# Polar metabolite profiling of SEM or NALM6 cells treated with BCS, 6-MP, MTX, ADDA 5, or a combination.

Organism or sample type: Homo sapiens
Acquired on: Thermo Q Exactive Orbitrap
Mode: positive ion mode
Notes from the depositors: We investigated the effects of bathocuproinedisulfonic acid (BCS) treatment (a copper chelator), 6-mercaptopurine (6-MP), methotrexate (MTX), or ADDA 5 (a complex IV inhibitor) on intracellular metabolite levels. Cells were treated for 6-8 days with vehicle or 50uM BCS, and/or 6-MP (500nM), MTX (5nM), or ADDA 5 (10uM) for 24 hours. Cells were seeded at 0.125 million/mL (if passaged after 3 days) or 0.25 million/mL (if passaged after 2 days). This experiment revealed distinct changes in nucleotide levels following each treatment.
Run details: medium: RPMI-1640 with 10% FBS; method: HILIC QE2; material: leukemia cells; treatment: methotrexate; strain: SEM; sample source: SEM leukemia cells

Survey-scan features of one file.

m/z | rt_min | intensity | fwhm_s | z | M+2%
674.285 | 1.80 | 9.9e5 | 4 | - | -
115.086 | 1.80 | 9.6e5 | 7 | - | -
74.060 | 1.80 | 9.2e5 | 7 | - | -
84.056 | 1.80 | 7.9e5 | 10 | - | -
887.562 | 1.80 | 7.8e5 | 7 | 1 | -
158.092 | 1.80 | 7.6e5 | 6 | - | -
99.092 | 1.80 | 7.0e5 | 7 | - | -
812.542 | 1.80 | 6.6e5 | 12 | 1 | -
838.557 | 1.80 | 6.5e5 | 12 | 1 | -
95.060 | 1.80 | 6.1e5 | 15 | - | -
902.572 | 1.80 | 5.8e5 | 10 | - | -
96.056 | 1.80 | 5.4e5 | 19 | - | -
84.507 | 1.80 | 5.4e5 | 13 | - | -
97.063 | 1.80 | 5.2e5 | 40 | - | -
762.525 | 1.80 | 4.4e5 | 10 | - | -
180.124 | 1.80 | 3.9e5 | 13 | - | -
108.055 | 1.80 | 3.6e5 | 10 | - | -
814.557 | 1.80 | 3.5e5 | 18 | - | -
577.518 | 1.80 | 2.9e5 | 10 | - | -
90.055 | 1.80 | 2.9e5 | 18 | - | -
80.049 | 1.80 | 2.7e5 | 34 | - | -
605.549 | 1.80 | 2.4e5 | 10 | - | -
141.113 | 1.80 | 2.3e5 | 13 | - | -
772.581 | 1.83 | 1.6e6 | 6 | 1 | -
107.060 | 1.83 | 1.6e6 | 7 | - | -
744.552 | 1.83 | 1.6e6 | 6 | 1 | -
756.551 | 1.83 | 1.4e6 | 6 | 1 | -
792.587 | 1.83 | 1.3e6 | 6 | 1 | -
744.588 | 1.83 | 1.3e6 | 6 | 1 | -
87.399 | 1.83 | 1.0e6 | 6 | - | -
772.618 | 1.83 | 1.0e6 | 6 | 1 | -
796.581 | 1.83 | 1.0e6 | 6 | 1 | -
720.586 | 1.83 | 9.8e5 | 6 | 1 | -
384.771 | 1.83 | 9.7e5 | 4 | 2 | -
885.365 | 1.83 | 9.6e5 | 6 | 1 | -
718.536 | 1.83 | 9.2e5 | 6 | - | -
794.566 | 1.83 | 9.1e5 | 6 | 1 | -
700.569 | 1.83 | 9.0e5 | 6 | - | -
774.634 | 1.83 | 8.8e5 | 6 | - | -
663.452 | 1.83 | 8.8e5 | 6 | 1 | -
750.539 | 1.83 | 8.6e5 | 7 | 1 | -
820.618 | 1.83 | 7.2e5 | 7 | - | -
862.624 | 1.83 | 6.9e5 | 6 | - | -
716.556 | 1.83 | 6.6e5 | 7 | - | -
538.519 | 1.83 | 6.4e5 | 6 | - | -
720.550 | 1.83 | 6.2e5 | 10 | - | -
780.587 | 1.83 | 6.0e5 | 10 | - | -
704.522 | 1.83 | 5.7e5 | 6 | - | -
813.679 | 1.83 | 5.5e5 | 7 | 1 | -
96.068 | 1.83 | 5.5e5 | 9 | - | -
99.068 | 1.83 | 5.4e5 | 9 | - | -
457.303 | 1.83 | 5.4e5 | 10 | - | -
778.570 | 1.83 | 5.3e5 | 9 | - | -
680.477 | 1.83 | 4.8e5 | 9 | - | -
754.534 | 1.83 | 4.6e5 | 9 | - | -
822.597 | 1.83 | 4.6e5 | 9 | - | -
804.550 | 1.83 | 4.4e5 | 7 | - | -
740.521 | 1.83 | 4.2e5 | 10 | - | -
692.556 | 1.83 | 4.1e5 | 6 | - | -
840.571 | 1.83 | 4.0e5 | 12 | - | -
654.330 | 1.83 | 3.8e5 | 6 | - | -
882.600 | 1.83 | 3.8e5 | 10 | - | -
658.289 | 1.83 | 3.7e5 | 9 | - | -
880.585 | 1.83 | 3.5e5 | 12 | - | -
520.508 | 1.83 | 3.5e5 | 6 | - | -
125.000 | 1.83 | 3.4e5 | 7 | - | -
87.398 | 1.83 | 3.4e5 | 9 | - | -
748.523 | 1.83 | 3.3e5 | 7 | - | -
801.616 | 1.83 | 3.1e5 | 13 | - | -
87.063 | 1.83 | 3.0e5 | 7 | - | -
690.540 | 1.83 | 2.9e5 | 4 | - | -
89.840 | 1.83 | 2.8e5 | 6 | - | -
84.619 | 1.83 | 2.8e5 | 13 | - | -
824.612 | 1.83 | 2.8e5 | 7 | - | -
105.045 | 1.83 | 2.6e5 | 10 | - | -
742.537 | 1.83 | 2.6e5 | 9 | - | -
884.614 | 1.83 | 2.2e5 | 12 | - | -
90.065 | 1.83 | 2.1e5 | 10 | - | -
449.148 | 1.83 | 2.1e5 | 9 | - | -
84.396 | 1.83 | 2.0e5 | 7 | - | -
336.325 | 1.83 | 1.7e5 | 13 | - | -
179.027 | 1.83 | 1.7e5 | 15 | - | -
95.024 | 1.83 | 1.4e5 | 13 | - | -
474.008 | 1.85 | 1.6e6 | 12 | 1 | -
99.079 | 1.85 | 1.6e6 | 12 | - | -
342.190 | 1.85 | 3.0e5 | 12 | - | -
466.175 | 1.85 | 2.2e5 | 12 | - | -
101.066 | 1.85 | 1.6e5 | 38 | - | -
98.047 | 1.87 | 9.8e5 | 16 | - | -
124.124 | 1.87 | 4.1e5 | 30 | - | -
400.253 | 1.92 | 6.9e5 | 10 | - | -
421.316 | 1.92 | 5.3e5 | 7 | - | -
701.555 | 1.92 | 5.1e5 | 18 | - | -
126.093 | 1.92 | 5.1e5 | 67 | - | -
449.347 | 1.92 | 4.8e5 | 9 | - | -
221.117 | 1.92 | 4.8e5 | 12 | - | -
209.117 | 1.92 | 4.8e5 | 7 | - | -
406.999 | 1.92 | 4.4e5 | 9 | - | -
299.161 | 1.92 | 4.3e5 | 12 | - | -
237.112 | 1.92 | 4.2e5 | 9 | - | -
255.122 | 1.92 | 4.0e5 | 7 | - | -
99.068 | 1.92 | 3.6e5 | 4 | - | -
338.341 | 1.92 | 2.7e5 | 18 | - | -
293.174 | 1.92 | 2.5e5 | 9 | - | -
367.335 | 1.92 | 2.5e5 | 12 | - | -
87.623 | 1.92 | 2.5e5 | 6 | - | -
401.340 | 1.92 | 2.4e5 | 10 | - | -
387.192 | 1.92 | 2.4e5 | 18 | - | -
78.174 | 1.92 | 2.3e5 | 13 | - | -
193.122 | 1.92 | 2.1e5 | 15 | - | -
782.600 | 1.92 | 1.9e5 | 12 | - | -
98.984 | 1.92 | 1.7e5 | 12 | - | -
267.195 | 1.92 | 1.5e5 | 9 | - | -
239.127 | 1.95 | 1.6e6 | 9 | 1 | -
332.148 | 1.95 | 7.6e5 | 9 | - | -
243.183 | 1.95 | 7.6e5 | 13 | - | -
163.075 | 1.95 | 7.3e5 | 21 | - | -
369.351 | 1.95 | 7.3e5 | 21 | 1 | -
327.007 | 1.95 | 6.2e5 | 10 | - | -
329.004 | 1.95 | 5.9e5 | 10 | - | -
295.190 | 1.95 | 5.2e5 | 9 | - | -
453.368 | 1.95 | 2.5e5 | 15 | - | -
277.179 | 1.95 | 2.4e5 | 12 | - | -
331.002 | 1.95 | 1.8e5 | 7 | - | -
172.141 | 1.95 | 1.5e5 | 13 | - | -
315.122 | 1.97 | 9.5e5 | 9 | - | -
277.200 | 1.97 | 2.5e5 | 18 | - | -
124.096 | 1.97 | 2.5e5 | 24 | - | -
112.095 | 1.97 | 2.3e5 | 28 | - | -
104.070 | 1.97 | 1.9e5 | 9 | - | -
105.033 | 1.97 | 1.5e5 | 13 | - | -
205.120 | 1.97 | 1.3e5 | 10 | - | -
119.081 | 2.00 | 1.2e6 | 12 | - | -
101.060 | 2.00 | 2.8e5 | 9 | - | -
145.097 | 2.00 | 2.0e5 | 12 | - | -
174.090 | 2.00 | 1.7e5 | 21 | - | -
266.075 | 2.02 | 4.5e5 | 15 | - | -
309.226 | 2.02 | 4.4e5 | 18 | - | -
229.199 | 2.02 | 3.8e5 | 19 | - | -
192.138 | 2.02 | 3.0e5 | 18 | - | -
269.138 | 2.02 | 2.6e5 | 12 | - | -
255.158 | 2.02 | 2.4e5 | 9 | - | -
209.060 | 2.02 | 2.2e5 | 13 | - | -
225.196 | 2.02 | 2.1e5 | 15 | - | -
162.090 | 2.02 | 1.5e5 | 15 | - | -
234.134 | 2.02 | 1.5e5 | 9 | - | -
99.079 | 2.05 | 1.1e6 | 22 | - | -
99.068 | 2.05 | 3.9e5 | 6 | - | -
117.102 | 2.05 | 2.7e5 | 21 | - | -
251.185 | 2.09 | 1.0e6 | 12 | - | -
163.133 | 2.09 | 4.1e5 | 21 | - | -
217.107 | 2.09 | 2.9e5 | 18 | - | -
378.987 | 2.09 | 2.3e5 | 15 | - | -
240.195 | 2.09 | 2.1e5 | 7 | - | -
216.124 | 2.09 | 1.6e5 | 15 | - | -
115.087 | 2.14 | 1.2e6 | 16 | - | -
264.078 | 2.14 | 1.1e6 | 16 | - | -
158.092 | 2.14 | 1.0e6 | 19 | - | -
195.088 | 2.14 | 5.6e5 | 7 | - | -
75.055 | 2.14 | 5.0e5 | 21 | - | -
108.056 | 2.14 | 4.1e5 | 19 | - | -
250.062 | 2.14 | 4.0e5 | 7 | - | -
87.399 | 2.14 | 3.3e5 | 18 | - | -
207.124 | 2.14 | 2.9e5 | 4 | - | -
166.117 | 2.14 | 2.4e5 | 18 | - | -
186.087 | 2.14 | 2.3e5 | 13 | - | -
238.129 | 2.14 | 2.3e5 | 4 | - | -
167.106 | 2.14 | 1.9e5 | 21 | - | -
171.124 | 2.14 | 1.9e5 | 7 | - | -
207.088 | 2.14 | 1.9e5 | 13 | - | -
127.061 | 2.14 | 1.8e5 | 12 | - | -
204.088 | 2.14 | 1.7e5 | 21 | - | -
524.371 | 2.17 | 1.7e6 | 18 | 1 | -
107.060 | 2.17 | 1.3e6 | 6 | - | -
100.087 | 2.17 | 1.2e6 | 16 | - | -
496.339 | 2.17 | 1.2e6 | 12 | 1 | -
208.169 | 2.17 | 7.8e5 | 10 | - | -
163.148 | 2.17 | 7.3e5 | 10 | - | -
118.065 | 2.17 | 6.3e5 | 12 | - | -
856.582 | 2.17 | 6.2e5 | 12 | - | -
705.581 | 2.17 | 5.8e5 | 18 | - | -
522.355 | 2.17 | 5.5e5 | 18 | 1 | -
99.068 | 2.17 | 5.2e5 | 10 | - | -
181.158 | 2.17 | 4.8e5 | 9 | - | -
84.044 | 2.17 | 4.8e5 | 19 | - | -
904.589 | 2.17 | 4.7e5 | 15 | - | -
140.118 | 2.17 | 4.3e5 | 15 | - | -
357.087 | 2.17 | 4.1e5 | 13 | - | -
114.037 | 2.17 | 3.7e5 | 15 | - | -
209.153 | 2.17 | 3.6e5 | 24 | - | -
544.339 | 2.17 | 3.2e5 | 15 | - | -
380.164 | 2.17 | 2.9e5 | 19 | - | -
86.073 | 2.17 | 2.7e5 | 13 | - | -
193.159 | 2.17 | 2.5e5 | 19 | - | -
702.561 | 2.17 | 2.2e5 | 16 | - | -
473.083 | 2.17 | 2.2e5 | 10 | - | -
820.619 | 2.17 | 2.2e5 | 13 | - | -
227.164 | 2.17 | 2.1e5 | 18 | - | -
136.112 | 2.17 | 2.0e5 | 31 | - | -
211.119 | 2.17 | 1.9e5 | 18 | - | -
91.054 | 2.17 | 1.9e5 | 21 | - | -
147.092 | 2.17 | 1.9e5 | 31 | - | -
432.310 | 2.17 | 1.7e5 | 7 | - | -
187.098 | 2.17 | 1.7e5 | 16 | - | -
295.211 | 2.17 | 1.7e5 | 12 | - | -
88.021 | 2.17 | 1.5e5 | 10 | - | -
380.036 | 2.19 | 8.7e5 | 12 | - | -
388.253 | 2.19 | 7.5e5 | 15 | - | -
707.539 | 2.19 | 7.3e5 | 10 | - | -
280.136 | 2.19 | 7.2e5 | 19 | - | -
309.126 | 2.19 | 7.0e5 | 10 | - | -
432.279 | 2.19 | 5.9e5 | 9 | - | -
266.172 | 2.19 | 5.3e5 | 10 | - | -
476.306 | 2.19 | 4.2e5 | 10 | - | -
216.196 | 2.19 | 4.0e5 | 7 | - | -
318.053 | 2.19 | 3.8e5 | 9 | - | -
675.541 | 2.19 | 2.8e5 | 18 | - | -
211.169 | 2.19 | 2.5e5 | 21 | - | -
173.132 | 2.19 | 2.5e5 | 9 | - | -
731.604 | 2.19 | 2.2e5 | 10 | - | -
356.013 | 2.19 | 2.2e5 | 15 | - | -
664.456 | 2.19 | 2.1e5 | 10 | - | -
191.143 | 2.19 | 1.8e5 | 10 | - | -
337.101 | 2.19 | 1.7e5 | 12 | - | -
237.169 | 2.22 | 3.4e5 | 7 | - | -
180.102 | 2.22 | 2.5e5 | 10 | - | -
214.180 | 2.22 | 2.3e5 | 25 | - | -
343.295 | 2.24 | 3.3e5 | 16 | - | -
236.047 | 2.24 | 2.9e5 | 10 | - | -
122.096 | 2.27 | 1.6e6 | 15 | 1 | -
344.227 | 2.27 | 8.8e5 | 10 | - | -
460.070 | 2.27 | 8.5e5 | 9 | - | -
166.159 | 2.27 | 4.3e5 | 7 | - | -
184.169 | 2.27 | 4.2e5 | 10 | - | -
327.201 | 2.27 | 3.7e5 | 10 | - | -
330.054 | 2.27 | 2.7e5 | 15 | - | -
778.571 | 2.27 | 2.1e5 | 16 | - | -
793.554 | 2.27 | 1.8e5 | 24 | - | -
248.103 | 2.27 | 1.6e5 | 9 | - | -
154.990 | 2.29 | 3.1e5 | 15 | - | -
142.123 | 2.29 | 2.9e5 | 15 | - | -
300.201 | 2.32 | 1.5e6 | 7 | - | -
230.175 | 2.32 | 9.5e5 | 10 | - | -
249.134 | 2.32 | 1.8e5 | 6 | - | -
119.081 | 2.34 | 1.4e6 | 16 | - | -
766.571 | 2.34 | 1.0e6 | 16 | - | -
137.071 | 2.34 | 9.0e5 | 4 | - | -
427.095 | 2.34 | 8.0e5 | 6 | - | -
772.618 | 2.34 | 6.8e5 | 6 | - | -
224.028 | 2.34 | 6.5e5 | 6 | - | -
84.620 | 2.34 | 4.6e5 | 22 | - | -
172.133 | 2.34 | 3.5e5 | 12 | - | -
692.556 | 2.34 | 3.0e5 | 31 | - | -
400.243 | 2.34 | 2.8e5 | 7 | - | -
159.113 | 2.34 | 2.8e5 | 18 | - | -
240.159 | 2.34 | 2.3e5 | 6 | - | -
781.590 | 2.34 | 1.8e5 | 16 | - | -
87.055 | 2.37 | 1.4e6 | 18 | - | -
82.052 | 2.37 | 1.3e6 | 24 | - | -
445.051 | 2.37 | 1.2e6 | 6 | - | -
74.060 | 2.37 | 1.1e6 | 18 | - | -
220.071 | 2.37 | 8.8e5 | 6 | - | -
529.048 | 2.37 | 6.4e5 | 6 | - | -
97.063 | 2.37 | 6.0e5 | 24 | - | -
119.085 | 2.37 | 6.0e5 | 68 | - | -
338.097 | 2.37 | 5.3e5 | 9 | - | -
188.093 | 2.37 | 4.9e5 | 34 | - | -
243.099 | 2.37 | 3.9e5 | 12 | - | -
219.057 | 2.37 | 3.8e5 | 6 | - | -
229.119 | 2.37 | 3.4e5 | 25 | - | -
347.085 | 2.37 | 3.1e5 | 10 | - | -
433.330 | 2.37 | 1.3e5 | 10 | - | -
256.175 | 2.39 | 1.1e6 | 9 | - | -
198.149 | 2.39 | 1.0e6 | 6 | - | -
151.087 | 2.39 | 9.4e5 | 13 | - | -
138.074 | 2.39 | 6.7e5 | 12 | - | -
250.118 | 2.39 | 6.3e5 | 16 | - | -
309.107 | 2.39 | 4.7e5 | 7 | - | -
108.068 | 2.39 | 2.4e5 | 15 | - | -
99.079 | 2.42 | 1.4e6 | 10 | - | -
134.079 | 2.42 | 4.3e5 | 12 | - | -
156.077 | 2.44 | 1.6e6 | 9 | - | -
170.092 | 2.44 | 1.5e6 | 6 | - | -
169.108 | 2.44 | 1.3e6 | 15 | - | -
123.066 | 2.44 | 1.3e6 | 7 | - | -
193.108 | 2.44 | 1.2e6 | 9 | - | -
152.082 | 2.44 | 1.2e6 | 9 | - | -
165.077 | 2.44 | 1.2e6 | 19 | - | -
183.088 | 2.44 | 1.1e6 | 6 | - | -
124.051 | 2.44 | 1.1e6 | 15 | - | -
142.061 | 2.44 | 9.9e5 | 6 | - | -
168.113 | 2.44 | 9.8e5 | 9 | - | -
194.104 | 2.44 | 9.8e5 | 9 | - | -
141.077 | 2.44 | 9.2e5 | 6 | - | -
73.076 | 2.44 | 8.9e5 | 16 | - | -
129.102 | 2.44 | 8.6e5 | 9 | - | -
209.103 | 2.44 | 8.6e5 | 10 | - | -
206.104 | 2.44 | 8.5e5 | 15 | - | -
134.071 | 2.44 | 8.4e5 | 10 | - | -
164.082 | 2.44 | 8.3e5 | 13 | - | -
131.081 | 2.44 | 7.9e5 | 7 | - | -
175.098 | 2.44 | 7.9e5 | 9 | - | -
195.088 | 2.44 | 7.8e5 | 9 | - | -
102.066 | 2.44 | 7.0e5 | 18 | - | -
181.072 | 2.44 | 7.0e5 | 7 | - | -
178.097 | 2.44 | 6.9e5 | 10 | - | -
224.114 | 2.44 | 6.8e5 | 6 | - | -
184.108 | 2.44 | 6.8e5 | 9 | - | -
144.077 | 2.44 | 6.8e5 | 37 | - | -
236.114 | 2.44 | 6.6e5 | 7 | - | -
218.103 | 2.44 | 6.5e5 | 9 | - | -
211.119 | 2.44 | 6.5e5 | 6 | - | -
180.088 | 2.44 | 6.4e5 | 9 | - | -
191.093 | 2.44 | 6.4e5 | 10 | - | -
182.092 | 2.44 | 6.2e5 | 9 | - | -
232.119 | 2.44 | 6.2e5 | 7 | - | -
207.124 | 2.44 | 6.1e5 | 9 | - | -
171.087 | 2.44 | 6.0e5 | 10 | - | -
205.108 | 2.44 | 5.9e5 | 7 | - | -
223.119 | 2.44 | 5.5e5 | 4 | - | -
139.087 | 2.44 | 5.4e5 | 13 | - | -
177.077 | 2.44 | 5.3e5 | 6 | - | -
116.082 | 2.44 | 5.2e5 | 41 | - | -
150.066 | 2.44 | 5.2e5 | 16 | - | -
225.098 | 2.44 | 5.2e5 | 6 | - | -
127.050 | 2.44 | 5.2e5 | 13 | - | -
212.114 | 2.44 | 5.0e5 | 9 | - | -
185.103 | 2.44 | 5.0e5 | 9 | - | -
207.088 | 2.44 | 5.0e5 | 7 | - | -
211.083 | 2.44 | 5.0e5 | 7 | - | -
222.099 | 2.44 | 4.9e5 | 10 | - | -
139.061 | 2.44 | 4.9e5 | 12 | - | -
172.072 | 2.44 | 4.8e5 | 24 | - | -
129.066 | 2.44 | 4.8e5 | 31 | - | -
192.088 | 2.44 | 4.7e5 | 10 | - | -
127.061 | 2.44 | 4.7e5 | 7 | - | -
182.104 | 2.44 | 4.7e5 | 12 | - | -
404.075 | 2.44 | 4.5e5 | 10 | - | -
135.066 | 2.44 | 4.5e5 | 34 | - | -
169.072 | 2.44 | 4.5e5 | 9 | - | -
114.102 | 2.44 | 4.4e5 | 12 | - | -
250.129 | 2.44 | 4.4e5 | 9 | - | -
210.098 | 2.44 | 4.4e5 | 9 | - | -
153.066 | 2.44 | 4.4e5 | 9 | - | -
245.114 | 2.44 | 4.3e5 | 9 | - | -
143.081 | 2.44 | 4.3e5 | 13 | - | -
154.061 | 2.44 | 4.3e5 | 10 | - | -
259.130 | 2.44 | 4.1e5 | 6 | - | -
156.113 | 2.44 | 4.1e5 | 15 | - | -
102.055 | 2.44 | 4.1e5 | 35 | - | -
239.085 | 2.44 | 4.1e5 | 7 | - | -
263.125 | 2.44 | 4.1e5 | 7 | - | -
194.092 | 2.44 | 4.0e5 | 12 | - | -
247.130 | 2.44 | 3.9e5 | 19 | - | -
235.130 | 2.44 | 3.7e5 | 10 | - | -
133.086 | 2.44 | 3.7e5 | 25 | - | -
238.130 | 2.44 | 3.6e5 | 13 | - | -
180.077 | 2.44 | 3.6e5 | 16 | - | -
173.082 | 2.44 | 3.4e5 | 12 | - | -
262.129 | 2.44 | 3.2e5 | 6 | - | -
152.093 | 2.44 | 3.1e5 | 7 | - | -
198.087 | 2.44 | 3.0e5 | 13 | - | -
199.082 | 2.44 | 2.9e5 | 7 | - | -
166.061 | 2.44 | 2.9e5 | 7 | - | -
151.061 | 2.44 | 2.8e5 | 21 | - | -
216.124 | 2.44 | 2.7e5 | 13 | - | -
100.076 | 2.44 | 2.3e5 | 19 | - | -
224.103 | 2.44 | 2.3e5 | 13 | - | -
117.102 | 2.44 | 2.1e5 | 36 | - | -
311.087 | 2.44 | 2.1e5 | 10 | - | -
179.027 | 2.46 | 1.8e5 | 27 | - | -
377.094 | 2.49 | 1.6e6 | 7 | - | -
171.113 | 2.49 | 1.5e6 | 7 | - | -
769.554 | 2.49 | 1.5e6 | 7 | - | -
269.099 | 2.49 | 1.4e6 | 9 | 1 | -
240.063 | 2.49 | 1.3e6 | 12 | - | -
752.556 | 2.49 | 1.3e6 | 28 | 1 | 23
84.508 | 2.49 | 1.3e6 | 4 | - | -
769.591 | 2.49 | 1.3e6 | 7 | - | -
797.622 | 2.49 | 1.2e6 | 7 | - | -
178.122 | 2.49 | 1.2e6 | 31 | - | -
774.597 | 2.49 | 1.1e6 | 6 | - | -
814.629 | 2.49 | 1.1e6 | 7 | 1 | -
241.081 | 2.49 | 1.1e6 | 10 | - | -
747.571 | 2.49 | 1.0e6 | 6 | 1 | -
431.036 | 2.49 | 9.8e5 | 7 | - | -
279.097 | 2.49 | 9.5e5 | 18 | 1 | -
135.055 | 2.49 | 9.4e5 | 9 | - | -
420.331 | 2.49 | 8.6e5 | 6 | - | -
744.552 | 2.49 | 8.4e5 | 7 | - | -
147.055 | 2.49 | 7.9e5 | 10 | - | -
838.627 | 2.49 | 7.8e5 | 7 | 1 | -
193.078 | 2.49 | 7.7e5 | 7 | - | -
276.195 | 2.49 | 7.0e5 | 30 | - | -
774.634 | 2.49 | 6.9e5 | 6 | - | -
412.129 | 2.49 | 6.9e5 | 4 | - | -
221.092 | 2.49 | 6.8e5 | 7 | - | -
554.107 | 2.49 | 6.7e5 | 6 | - | -
249.087 | 2.49 | 6.6e5 | 7 | - | -
718.536 | 2.49 | 6.4e5 | 9 | 1 | -
